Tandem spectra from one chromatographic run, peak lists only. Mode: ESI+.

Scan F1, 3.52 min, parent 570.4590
79.058 (7), 85.102 (8), 86.097 (50), 89.060 (100), 93.070 (14), 95.087 (8), 98.061 (8), 98.986 (16), 104.107 (13), 110.072 (6), 117.068 (4), 119.063 (4), 125.001 (31), 133.088 (19), 134.091 (7), 134.995 (5), 177.115 (17), 184.075 (72), 195.122 (6), 217.045 (5), 242.280 (5), 301.058 (5), 327.208 (8), 371.230 (39), 393.227 (6), 426.340 (6), 567.552 (5), 570.458 (40)

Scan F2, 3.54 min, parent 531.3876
79.054 (13), 81.070 (14), 83.086 (8), 91.055 (9), 93.070 (8), 95.050 (3), 95.086 (12), 97.102 (2), 98.983 (3), 105.045 (2), 105.071 (5), 107.085 (2), 109.101 (2), 111.080 (1), 121.102 (2), 131.087 (1), 135.116 (3), 159.120 (1), 349.189 (2), 364.358 (4), 387.291 (3), 389.306 (7), 391.322 (6), 392.330 (3), 393.335 (5), 394.339 (1), 395.350 (15), 531.388 (100)

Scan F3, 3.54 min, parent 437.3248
82.069 (3), 84.045 (3), 85.028 (4), 89.060 (28), 93.070 (4), 97.066 (4), 98.987 (9), 107.087 (5), 108.088 (4), 120.081 (4), 121.106 (3), 125.097 (3), 127.086 (2), 133.085 (8), 184.074 (6), 206.022 (3), 211.942 (3), 220.024 (3), 223.022 (3), 231.951 (2), 239.153 (13), 240.151 (6), 265.089 (3), 266.286 (8), 293.244 (3), 339.291 (3), 432.165 (2), 437.324 (100)

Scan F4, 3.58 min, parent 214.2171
81.075 (13), 84.080 (16), 119.063 (10), 137.131 (7), 191.149 (9), 209.149 (12), 214.218 (100)

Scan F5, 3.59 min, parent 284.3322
78.038 (11), 82.073 (10), 95.048 (13), 97.003 (21), 105.067 (14), 122.147 (10), 128.066 (11), 129.071 (7), 135.123 (8), 137.009 (11), 156.088 (10), 167.155 (9), 173.039 (36), 174.992 (10), 179.020 (10), 190.927 (7), 193.099 (12), 197.993 (11), 212.153 (7), 216.929 (5), 242.248 (67), 243.252 (9), 267.213 (9), 284.329 (100)

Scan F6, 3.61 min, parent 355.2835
80.045 (4), 81.072 (4), 84.079 (7), 86.098 (10), 88.077 (4), 91.057 (10), 93.070 (4), 105.070 (6), 109.100 (6), 110.072 (5), 111.073 (4), 119.084 (10), 121.064 (4), 121.091 (5), 125.000 (6), 127.074 (5), 129.069 (4), 133.102 (9), 134.099 (6), 143.088 (4), 153.128 (4), 183.060 (5), 184.074 (4), 231.146 (4), 263.231 (4), 314.343 (6), 338.345 (4), 355.284 (100)

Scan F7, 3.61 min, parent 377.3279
79.054 (15), 81.066 (21), 82.072 (14), 83.085 (31), 86.094 (13), 89.061 (100), 91.057 (17), 92.058 (16), 103.053 (16), 105.069 (13), 107.043 (16), 123.080 (15), 127.073 (24), 129.098 (13), 133.081 (32), 139.002 (11), 143.085 (18), 162.024 (16), 180.997 (12), 194.109 (13), 195.128 (24), 210.895 (12), 226.176 (11), 239.149 (16), 268.151 (15), 270.939 (11), 331.325 (12), 332.340 (18)

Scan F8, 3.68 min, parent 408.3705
75.045 (100), 81.069 (83), 85.103 (60), 87.042 (40), 89.060 (29), 94.991 (15), 95.087 (31), 96.090 (17), 105.071 (21), 107.085 (40), 113.000 (28), 117.071 (13), 119.084 (14), 120.139 (20), 121.097 (26), 125.001 (35), 129.070 (16), 131.072 (53), 149.023 (40), 149.076 (39), 167.135 (20), 181.106 (14), 184.076 (82), 209.160 (20), 210.109 (15), 299.310 (16), 391.346 (62), 392.351 (24)

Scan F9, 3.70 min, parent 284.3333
81.072 (5), 89.060 (4), 91.054 (3), 95.051 (2), 97.102 (3), 106.076 (3), 116.978 (3), 120.134 (4), 130.094 (4), 131.088 (4), 173.039 (5), 175.017 (12), 176.088 (3), 176.923 (4), 182.935 (3), 183.114 (4), 191.180 (3), 193.033 (4), 208.182 (4), 242.240 (3), 242.279 (3), 266.287 (3), 267.286 (3), 268.297 (7), 269.316 (3), 282.279 (3), 282.331 (4), 284.335 (100)

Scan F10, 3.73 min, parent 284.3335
79.055 (6), 81.070 (11), 84.082 (5), 85.100 (4), 89.061 (6), 91.055 (12), 95.050 (4), 95.087 (5), 97.047 (5), 97.066 (5), 119.089 (4), 121.002 (4), 122.981 (5), 132.084 (4), 158.071 (4), 170.154 (6), 175.016 (17), 198.126 (3), 199.113 (5), 228.126 (3), 259.166 (4), 267.293 (6), 282.292 (4), 284.332 (100)

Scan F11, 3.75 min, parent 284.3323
79.053 (9), 83.086 (8), 84.090 (4), 85.103 (4), 88.075 (3), 89.060 (3), 93.075 (5), 95.054 (3), 95.084 (4), 100.079 (4), 107.049 (4), 107.086 (3), 109.103 (4), 121.097 (4), 133.087 (4), 135.113 (3), 149.134 (3), 153.001 (4), 156.093 (3), 157.147 (3), 165.087 (3), 175.019 (3), 220.212 (3), 262.790 (4), 266.253 (3), 279.095 (3), 282.282 (14), 284.334 (100)

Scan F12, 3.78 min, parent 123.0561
78.036 (10), 80.050 (100), 81.067 (4), 85.938 (6), 96.044 (5), 105.044 (8), 106.028 (13), 123.055 (85)

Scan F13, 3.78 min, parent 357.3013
79.054 (100), 81.071 (66), 83.085 (36), 91.051 (27), 93.070 (60), 95.085 (82), 96.089 (16), 97.066 (26), 105.043 (21), 107.081 (19), 109.102 (72), 110.063 (13), 120.081 (14), 121.102 (28), 122.106 (13), 133.060 (25), 135.094 (14), 135.119 (57), 145.000 (15), 149.132 (28), 157.011 (14), 183.123 (14), 184.077 (23), 189.137 (14), 247.241 (52), 265.257 (18), 284.242 (16), 355.319 (14)

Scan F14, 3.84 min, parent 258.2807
81.070 (16), 84.081 (16), 87.937 (22), 88.076 (21), 102.968 (15), 107.083 (11), 110.973 (14), 116.984 (18), 125.099 (25), 144.010 (12), 144.981 (17), 153.987 (24), 156.171 (12), 157.015 (18), 165.019 (9), 166.010 (12), 173.003 (9), 184.998 (12), 192.998 (15), 199.870 (5), 208.057 (11), 218.042 (10), 220.139 (12), 223.014 (14), 239.157 (10), 256.264 (17), 256.303 (16), 258.278 (100)

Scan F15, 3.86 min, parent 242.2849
80.054 (10), 83.086 (12), 85.050 (13), 127.074 (8), 130.121 (10), 143.104 (12), 156.079 (9), 166.050 (5), 170.109 (14), 183.114 (7), 190.995 (13), 200.196 (11), 216.146 (9), 242.288 (100)

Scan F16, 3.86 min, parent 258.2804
81.071 (7), 85.084 (10), 116.058 (8), 117.991 (11), 124.994 (11), 126.045 (9), 129.996 (11), 130.998 (11), 132.980 (8), 152.975 (11), 159.008 (11), 161.132 (11), 184.044 (8), 210.083 (7), 239.000 (8), 239.152 (11), 241.016 (18), 246.947 (17), 256.262 (15), 256.305 (9), 258.284 (100)

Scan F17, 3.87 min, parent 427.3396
76.024 (3), 81.070 (7), 84.085 (3), 85.028 (20), 85.078 (4), 86.097 (3), 93.070 (7), 95.048 (3), 97.105 (4), 98.062 (4), 105.052 (4), 117.057 (3), 120.082 (6), 124.085 (3), 133.081 (3), 134.106 (3), 142.075 (3), 144.103 (4), 147.082 (3), 154.994 (3), 155.011 (4), 166.994 (3), 240.987 (3), 257.227 (3), 364.376 (3), 382.339 (3), 425.315 (3), 427.342 (100)

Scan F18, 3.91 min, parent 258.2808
78.009 (9), 85.102 (10), 88.076 (7), 89.082 (9), 90.066 (12), 106.981 (5), 133.044 (5), 135.970 (12), 142.996 (10), 146.007 (8), 147.049 (8), 147.115 (4), 149.983 (6), 172.975 (5), 178.070 (5), 217.034 (8), 256.260 (13), 258.279 (100)

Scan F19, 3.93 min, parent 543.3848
78.037 (80), 79.055 (12), 81.070 (30), 83.087 (27), 86.097 (29), 93.070 (18), 95.050 (13), 95.085 (42), 97.101 (16), 102.037 (71), 109.103 (19), 114.037 (22), 121.102 (15), 125.000 (17), 131.065 (17), 132.048 (52), 135.117 (14), 142.087 (22), 149.075 (100), 184.074 (49), 261.128 (27), 265.254 (22), 294.280 (22), 336.292 (40), 413.322 (87), 414.323 (14), 525.373 (51), 526.375 (13)

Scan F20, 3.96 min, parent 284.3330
78.011 (4), 80.058 (3), 83.087 (8), 84.090 (7), 86.107 (3), 88.075 (13), 90.905 (3), 91.044 (3), 92.062 (4), 93.954 (4), 95.000 (3), 95.084 (8), 97.028 (3), 101.083 (3), 107.087 (4), 110.094 (4), 112.079 (4), 126.091 (7), 139.130 (3), 142.128 (4), 148.006 (3), 194.107 (5), 228.231 (3), 229.237 (3), 242.252 (24), 254.257 (4), 282.281 (12), 284.333 (100)

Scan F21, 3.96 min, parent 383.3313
77.040 (16), 79.055 (41), 81.070 (100), 91.055 (78), 93.069 (94), 95.086 (41), 105.072 (70), 106.070 (22), 107.087 (43), 109.101 (50), 119.085 (97), 121.103 (71), 131.084 (15), 133.103 (44), 135.119 (54), 142.076 (20), 145.100 (64), 147.118 (66), 149.134 (27), 157.101 (18), 159.119 (45), 161.131 (37), 173.136 (22), 211.148 (15), 213.162 (16), 215.182 (16), 243.209 (17), 383.326 (68)

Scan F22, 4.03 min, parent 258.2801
85.101 (5), 88.075 (10), 92.950 (6), 95.085 (6), 97.100 (4), 119.087 (12), 125.110 (9), 131.098 (16), 140.147 (6), 145.095 (9), 146.961 (10), 182.122 (7), 209.145 (8), 237.103 (11), 243.021 (10), 256.266 (19), 256.296 (8), 258.281 (100)

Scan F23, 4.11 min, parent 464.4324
81.071 (32), 85.051 (18), 85.069 (22), 86.100 (49), 93.070 (23), 95.086 (17), 96.089 (17), 97.006 (17), 105.071 (18), 109.072 (17), 109.088 (29), 110.072 (28), 118.074 (19), 120.086 (17), 123.054 (21), 123.082 (19), 127.074 (100), 149.094 (30), 177.092 (21), 184.074 (52), 196.996 (20), 199.184 (27), 218.082 (17), 239.199 (27), 285.006 (17), 294.318 (41), 309.331 (19), 419.374 (17)

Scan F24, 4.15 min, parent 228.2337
79.053 (37), 81.069 (52), 82.071 (14), 83.084 (6), 95.050 (8), 95.087 (38), 96.086 (8), 97.100 (22), 105.070 (5), 107.087 (11), 117.062 (10), 119.082 (8), 133.103 (20), 157.102 (9), 175.147 (7), 191.027 (13), 210.218 (8), 219.179 (12), 228.233 (100)

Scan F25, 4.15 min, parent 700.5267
81.070 (6), 83.085 (5), 86.097 (26), 95.086 (4), 125.000 (22), 184.075 (100), 185.078 (5), 337.275 (6), 339.291 (5)

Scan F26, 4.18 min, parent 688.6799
85.101 (9), 86.096 (27), 125.001 (23), 184.075 (100), 185.077 (7), 270.317 (50), 271.321 (7)

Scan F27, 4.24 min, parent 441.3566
81.068 (5), 83.081 (4), 85.066 (3), 91.050 (6), 97.067 (4), 122.079 (3), 125.113 (5), 131.090 (5), 136.062 (4), 139.079 (3), 151.017 (3), 156.139 (3), 163.009 (4), 175.086 (3), 180.173 (4), 181.975 (4), 184.073 (5), 186.117 (4), 191.102 (3), 208.942 (3), 255.213 (4), 294.309 (3), 306.281 (5), 381.724 (3), 400.363 (3), 439.339 (66), 439.416 (6), 441.356 (100)

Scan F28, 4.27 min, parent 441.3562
79.054 (7), 86.097 (12), 93.068 (5), 95.048 (7), 95.086 (6), 106.066 (8), 109.101 (9), 111.081 (9), 114.039 (6), 116.987 (6), 125.008 (9), 129.103 (7), 134.108 (6), 145.099 (9), 148.990 (9), 152.090 (9), 152.107 (6), 155.107 (6), 184.078 (9), 217.118 (7), 227.181 (6), 229.104 (5), 278.220 (6), 281.268 (6), 306.282 (6), 383.357 (5), 439.340 (100), 441.353 (99)

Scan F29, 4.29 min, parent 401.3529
79.055 (34), 81.069 (78), 91.052 (19), 93.070 (21), 95.085 (48), 97.102 (9), 105.044 (8), 105.071 (23), 107.050 (12), 107.088 (23), 109.067 (8), 109.102 (100), 119.085 (21), 121.064 (8), 121.100 (10), 129.067 (10), 131.083 (8), 133.101 (28), 135.082 (11), 135.118 (8), 145.101 (11), 149.099 (8), 157.102 (13), 159.117 (8), 175.112 (9), 229.157 (8), 365.325 (11), 383.331 (19)

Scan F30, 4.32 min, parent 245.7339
81.071 (30), 83.085 (23), 85.051 (9), 97.101 (10), 107.060 (9), 110.060 (13), 115.059 (8), 116.985 (4), 127.072 (100), 139.071 (8), 146.027 (14), 147.118 (11), 153.086 (6), 154.084 (11), 159.065 (13), 167.128 (9), 177.828 (4), 179.107 (15), 190.168 (12), 193.012 (10), 193.120 (14), 193.145 (6), 207.021 (11)

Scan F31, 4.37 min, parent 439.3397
75.045 (5), 80.058 (5), 81.069 (6), 83.087 (4), 84.078 (6), 86.096 (5), 98.989 (5), 102.088 (5), 114.002 (4), 119.086 (4), 123.123 (8), 124.999 (8), 128.975 (4), 129.104 (5), 144.978 (5), 145.082 (6), 171.063 (4), 183.148 (5), 184.074 (10), 192.151 (4), 199.937 (5), 205.170 (6), 215.006 (5), 225.999 (5), 283.181 (5), 295.119 (5), 424.429 (4), 439.341 (100)

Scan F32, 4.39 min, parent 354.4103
80.088 (10), 85.099 (7), 86.097 (5), 91.054 (12), 95.051 (9), 96.078 (8), 97.081 (3), 97.100 (7), 114.093 (6), 117.070 (8), 135.116 (7), 149.194 (9), 182.930 (7), 185.215 (10), 294.321 (13), 295.320 (5), 312.323 (5), 320.297 (4), 336.332 (5), 338.378 (6), 352.356 (11), 354.413 (100)

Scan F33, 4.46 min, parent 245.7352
81.067 (8), 83.060 (9), 83.088 (7), 85.051 (41), 91.053 (8), 94.039 (8), 98.095 (5), 109.077 (9), 123.068 (10), 124.089 (12), 127.074 (100), 128.082 (5), 167.103 (8), 193.117 (11), 207.128 (7), 209.155 (7), 221.153 (6), 227.086 (6), 229.143 (5)

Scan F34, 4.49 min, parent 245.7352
81.072 (12), 85.051 (47), 92.054 (11), 95.085 (9), 97.061 (8), 110.045 (8), 120.960 (8), 123.064 (20), 124.083 (16), 124.118 (9), 127.073 (100), 128.053 (7), 128.069 (9), 130.999 (4), 134.071 (7), 135.115 (9), 139.073 (9), 147.080 (7), 153.095 (18), 189.117 (7), 193.125 (42), 205.125 (11), 207.136 (16), 239.195 (6)

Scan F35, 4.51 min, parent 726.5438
79.055 (15), 81.070 (26), 83.086 (6), 86.097 (30), 91.055 (10), 93.070 (18), 95.086 (14), 97.066 (5), 97.101 (5), 105.070 (5), 107.086 (5), 109.100 (6), 121.102 (9), 125.001 (24), 135.117 (4), 184.074 (100), 185.078 (8), 266.286 (8), 337.276 (6), 339.291 (6), 363.290 (12), 364.264 (4)

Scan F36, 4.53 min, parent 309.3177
81.074 (14), 82.069 (7), 83.089 (8), 84.988 (10), 86.060 (9), 88.076 (100), 91.055 (8), 92.047 (9), 95.087 (7), 99.041 (8), 102.092 (17), 110.057 (8), 110.101 (10), 116.109 (9), 127.068 (7), 128.110 (10), 140.143 (8), 142.131 (9), 153.990 (9), 160.089 (8), 247.957 (6), 253.149 (6), 256.264 (7), 266.262 (12), 270.283 (68), 271.263 (7), 290.984 (11), 305.201 (8)

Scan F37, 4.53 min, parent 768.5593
86.097 (21), 125.001 (18), 184.075 (100), 185.078 (7)

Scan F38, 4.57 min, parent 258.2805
74.938 (5), 84.082 (8), 85.101 (4), 109.078 (3), 130.980 (4), 146.083 (3), 158.908 (2), 159.148 (4), 170.162 (4), 198.117 (7), 239.254 (2), 240.273 (4), 256.265 (12), 258.281 (100)

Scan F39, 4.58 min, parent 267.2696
81.069 (100), 83.085 (33), 84.081 (65), 85.100 (34), 93.069 (24), 95.089 (33), 104.970 (17), 105.048 (26), 108.979 (29), 133.065 (15), 167.038 (19), 174.931 (31), 176.094 (23), 211.077 (26), 226.250 (31), 229.239 (35), 238.155 (27), 252.276 (89)

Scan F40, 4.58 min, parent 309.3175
80.049 (35), 82.066 (26), 84.078 (23), 85.055 (26), 85.101 (26), 86.060 (35), 88.077 (91), 89.079 (19), 92.050 (58), 95.082 (21), 100.030 (26), 102.091 (43), 105.071 (28), 105.980 (21), 109.051 (26), 123.077 (21), 128.111 (28), 130.123 (24), 154.060 (19), 156.018 (32), 167.134 (9), 254.068 (25), 259.150 (29), 268.999 (14), 270.281 (100), 270.311 (18), 276.281 (23), 292.198 (27)

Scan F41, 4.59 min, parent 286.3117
77.036 (16), 81.072 (28), 83.059 (11), 85.100 (15), 98.100 (14), 100.076 (19), 102.093 (16), 105.071 (15), 117.110 (14), 135.030 (13), 177.163 (8), 219.144 (12), 263.885 (11), 266.284 (5), 267.278 (16), 271.991 (17), 284.302 (100), 284.340 (15), 286.308 (48)

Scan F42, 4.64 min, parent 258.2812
74.936 (12), 79.055 (22), 81.072 (15), 84.080 (10), 85.102 (10), 95.088 (33), 97.103 (17), 98.107 (13), 129.103 (15), 129.996 (8), 137.987 (13), 153.991 (11), 175.115 (20), 176.092 (12), 215.089 (12), 244.810 (4), 245.018 (7), 258.281 (100)

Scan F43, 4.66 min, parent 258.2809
83.085 (6), 158.961 (9), 172.167 (6), 236.238 (7), 239.261 (9), 256.265 (12), 258.284 (100)

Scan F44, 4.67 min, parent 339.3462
79.054 (17), 81.070 (41), 83.086 (100), 85.102 (16), 86.061 (23), 86.097 (19), 88.078 (15), 93.071 (35), 95.086 (34), 96.089 (11), 97.065 (19), 97.100 (29), 98.984 (13), 100.076 (27), 121.099 (23), 123.117 (19), 125.001 (16), 128.112 (13), 135.118 (16), 139.113 (16), 163.149 (17), 184.074 (46), 236.236 (14), 265.251 (11), 298.313 (88), 303.307 (11), 321.316 (43), 339.346 (12)

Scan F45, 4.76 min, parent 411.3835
79.054 (33), 80.059 (6), 81.068 (68), 84.958 (5), 85.100 (10), 86.097 (10), 91.052 (4), 95.086 (24), 96.081 (5), 100.075 (4), 107.085 (11), 109.102 (100), 110.104 (5), 119.085 (6), 153.021 (6), 177.159 (5), 180.093 (5), 184.074 (12), 193.116 (5), 267.267 (5), 294.316 (6), 308.333 (5), 366.401 (5)

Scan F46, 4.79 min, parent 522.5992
79.053 (2), 81.076 (1), 84.081 (1), 85.100 (1), 86.096 (11), 91.054 (1), 93.070 (2), 95.086 (3), 97.102 (2), 98.983 (2), 104.108 (4), 111.084 (1), 125.001 (14), 131.091 (1), 143.015 (1), 184.075 (21), 185.078 (3), 189.005 (1), 256.261 (2), 270.309 (2), 284.295 (18), 285.299 (4), 520.203 (1), 520.553 (1), 522.601 (100)

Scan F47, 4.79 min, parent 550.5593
81.071 (6), 83.084 (7), 86.097 (7), 95.087 (11), 184.077 (13), 267.283 (4), 284.297 (100), 285.302 (27)

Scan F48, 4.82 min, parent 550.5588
83.086 (7), 86.097 (8), 119.089 (6), 125.002 (9), 184.075 (21), 266.292 (9), 284.299 (100), 285.296 (30)

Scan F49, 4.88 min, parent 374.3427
79.054 (16), 83.084 (4), 95.087 (13), 98.063 (6), 103.053 (6), 105.046 (9), 105.070 (47), 106.078 (18), 107.075 (8), 117.061 (9), 124.089 (5), 132.080 (45), 133.085 (33), 134.089 (5), 135.088 (6), 150.092 (91), 151.091 (12), 157.106 (5), 161.984 (5), 174.125 (6), 183.081 (6), 184.073 (5), 185.076 (9), 190.161 (5), 246.224 (6), 332.041 (6), 358.920 (7), 374.343 (100)

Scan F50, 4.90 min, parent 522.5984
85.101 (4), 86.097 (7), 87.098 (1), 91.052 (1), 93.069 (2), 94.075 (1), 95.082 (1), 97.088 (1), 97.106 (1), 98.984 (4), 104.107 (2), 109.023 (1), 125.000 (8), 126.129 (1), 137.083 (1), 143.011 (1), 184.074 (16), 185.070 (2), 186.080 (1), 226.094 (1), 270.320 (2), 284.293 (3), 320.256 (1), 337.268 (1), 339.283 (2), 452.864 (1), 520.338 (1), 522.597 (100)

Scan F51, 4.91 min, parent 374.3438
79.055 (23), 84.043 (6), 84.076 (5), 85.101 (8), 86.098 (5), 91.055 (9), 103.055 (6), 105.047 (5), 105.069 (37), 107.080 (9), 117.057 (6), 119.085 (5), 131.076 (8), 132.082 (41), 133.087 (32), 134.098 (6), 149.083 (5), 150.092 (100), 155.019 (6), 278.177 (4), 374.345 (87)

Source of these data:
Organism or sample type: Mus musculus
Mass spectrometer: maXis
Data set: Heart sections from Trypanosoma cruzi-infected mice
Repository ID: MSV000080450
